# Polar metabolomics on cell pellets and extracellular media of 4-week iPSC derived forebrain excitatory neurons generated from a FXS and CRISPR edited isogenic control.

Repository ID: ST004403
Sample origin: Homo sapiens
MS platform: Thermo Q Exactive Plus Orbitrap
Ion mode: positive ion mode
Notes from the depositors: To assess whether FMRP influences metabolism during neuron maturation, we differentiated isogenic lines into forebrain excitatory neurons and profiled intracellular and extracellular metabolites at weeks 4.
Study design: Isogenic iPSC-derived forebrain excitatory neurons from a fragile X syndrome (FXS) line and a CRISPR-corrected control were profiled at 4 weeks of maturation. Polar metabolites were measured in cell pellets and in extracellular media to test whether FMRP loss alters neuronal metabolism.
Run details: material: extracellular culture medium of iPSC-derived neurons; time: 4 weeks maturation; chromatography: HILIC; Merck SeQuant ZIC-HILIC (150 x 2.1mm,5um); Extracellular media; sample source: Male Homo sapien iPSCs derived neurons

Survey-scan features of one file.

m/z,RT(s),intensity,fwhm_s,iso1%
196.133,874,2.8e4,10,-
242.999,874,2.6e4,15,-
126.075,874,2.5e4,16,-
147.066,875,3.8e4,79,-
209.165,875,2.7e4,32,-
178.098,877,3.3e4,44,-
110.097,877,2.9e4,16,-
157.989,878,4.9e4,200,-
313.176,878,3.4e4,63,-
199.170,878,3.2e4,19,-
118.069,878,3.1e4,67,-
121.076,878,3.1e4,32,-
85.040,878,3.1e4,6,-
132.077,880,3.9e4,131,-
274.057,880,3.2e4,60,-
171.138,880,3.1e4,25,-
112.040,880,2.6e4,9,-
218.896,881,3.9e4,99,-
251.201,881,3.3e4,76,-
200.165,882,3.8e4,22,-
144.077,882,3.5e4,50,-
121.084,882,2.9e4,20,-
237.196,882,2.9e4,26,-
130.098,882,2.8e4,13,-
219.989,884,6.1e4,175,-
453.344,884,4.1e4,16,-
159.077,884,3.6e4,15,-
286.958,884,3.6e4,45,-
143.118,884,3.6e4,101,-
199.015,884,2.9e4,31,-
290.884,885,3.7e4,55,-
213.149,885,3.4e4,35,-
200.238,885,3.4e4,19,-
244.903,885,2.7e4,23,-
71.069,887,4.5e4,47,-
326.280,888,3.8e4,13,-
139.098,890,3.6e4,28,-
192.102,890,3.4e4,18,-
127.123,890,3.2e4,50,-
475.957,890,2.3e4,9,-
147.169,891,4.2e4,28,-
158.986,891,3.1e4,9,-
256.984,893,5.2e4,153,-
194.154,893,4.4e4,42,-
107.086,893,4.1e4,118,-
225.196,893,3.7e4,12,-
218.949,893,3.0e4,9,-
286.310,893,2.6e4,18,-
254.175,896,4.2e4,86,-
273.960,896,3.9e4,74,-
242.999,896,2.8e4,15,-
215.158,897,4.3e4,169,-
123.007,897,3.7e4,35,-
453.343,897,3.6e4,26,-
235.181,897,3.6e4,18,-
227.164,897,3.0e4,25,-
185.117,897,3.0e4,26,-
126.103,897,2.9e4,19,-
170.093,897,2.9e4,23,-
375.937,899,9.6e4,146,-
195.974,899,6.3e4,172,-
139.076,899,3.7e4,64,-
226.905,899,3.5e4,12,-
170.081,900,3.5e4,77,-
178.059,900,3.4e4,20,-
115.070,900,2.8e4,25,-
284.961,901,4.4e4,127,-
164.093,901,4.4e4,115,-
146.926,901,3.3e4,69,-
220.920,901,3.2e4,10,-
84.064,901,3.1e4,23,-
269.248,901,2.9e4,10,-
275.091,901,2.5e4,20,-
141.091,903,3.4e4,105,-
155.982,903,2.8e4,12,-
389.345,904,4.4e4,156,-
149.096,904,4.0e4,34,-
225.185,904,3.2e4,12,-
226.180,904,3.0e4,25,-
121.101,904,2.8e4,13,-
230.175,906,3.4e4,28,-
150.103,907,4.9e4,70,-
392.288,907,3.9e4,16,-
139.098,907,3.4e4,28,-
144.077,907,3.3e4,7,-
142.098,907,3.1e4,15,-
130.050,907,3.0e4,34,-
165.102,910,4.2e4,13,-
148.116,910,4.0e4,12,-
178.098,910,3.6e4,39,-
89.055,910,3.5e4,19,-
220.206,910,3.3e4,22,-
122.970,910,3.3e4,47,-
284.927,910,2.6e4,10,-
202.918,912,6.1e4,185,-
200.237,912,4.2e4,48,-
229.236,912,3.7e4,39,-
340.268,912,3.2e4,29,-
171.157,912,3.1e4,31,-
158.986,912,3.1e4,7,-
